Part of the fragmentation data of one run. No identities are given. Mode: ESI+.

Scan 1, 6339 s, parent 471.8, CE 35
217.9	9
280.0	23
281.1	15
300.1	13
302.0	21
338.2	19
365.5	20
369.2	12
381.3	13
383.1	20
399.4	41
425.2	28
426.2	15
429.5	29
430.3	13
431.6	25
440.4	31
441.3	24
443.5	29
453.4	61
454.3	42
457.4	100
462.6	45
463.4	55

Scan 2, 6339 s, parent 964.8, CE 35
461.0	65
611.9	100
936.5	31
946.2	57
949.6	47

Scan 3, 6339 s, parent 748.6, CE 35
482.1	100
558.3	22
647.2	14
647.9	18
666.2	46
683.6	21
686.7	30
698.7	72
708.3	95
721.3	25
723.2	84
729.1	16
730.7	69
733.0	25
733.9	69

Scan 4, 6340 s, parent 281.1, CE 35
249.1	8
262.9	4
265.1	100
266.1	5

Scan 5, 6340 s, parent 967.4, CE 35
701.4	13
846.5	29
876.1	21
893.9	15
940.6	19
953.7	100

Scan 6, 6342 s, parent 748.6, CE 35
576.0	22
594.9	34
618.1	43
658.0	48
658.9	33
681.1	32
702.4	31
703.8	31
705.6	70
707.1	22
708.5	79
719.7	100
721.3	82
724.8	29
730.4	65
736.9	82

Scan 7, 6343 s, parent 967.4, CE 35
923.3	100
944.0	56
949.4	39

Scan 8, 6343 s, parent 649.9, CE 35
450.3	13
519.1	15
536.8	15
544.0	15
586.0	54
591.8	23
594.3	35
604.7	33
605.6	34
606.9	29
613.2	100
619.2	32
621.6	24
625.5	44
626.3	40
627.9	81
631.6	48
641.7	97

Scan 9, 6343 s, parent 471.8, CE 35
173.0	17
176.9	52
261.3	24
273.2	21
279.1	18
284.4	48
334.8	9
352.0	19
365.3	26
378.2	19
381.9	24
383.7	19
387.4	30
409.8	60
414.1	82
423.1	31
425.4	37
426.8	45
430.1	87
431.6	38
435.2	56
442.5	11
443.3	51
453.7	87
455.9	100
457.3	74
462.2	79
463.0	47

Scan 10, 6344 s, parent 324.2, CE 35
268.3	22
269.2	100
293.6	3
297.7	3
306.9	39

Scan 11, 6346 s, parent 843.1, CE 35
473.1	20
752.2	21
797.8	55
818.0	100
843.4	14

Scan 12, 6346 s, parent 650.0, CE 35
323.6	89
395.4	78
551.7	49
570.4	80
593.3	61
604.4	94
622.6	46
631.0	100

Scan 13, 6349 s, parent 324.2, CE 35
268.2	100
306.7	4

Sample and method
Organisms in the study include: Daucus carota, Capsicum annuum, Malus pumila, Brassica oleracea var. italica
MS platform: LTQ-FT (Thermo Fisher Scientific)
This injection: isolate: KDRI2022_SE62_KP012; organism: Allium cepa; tissue: peeled bulb
Dataset: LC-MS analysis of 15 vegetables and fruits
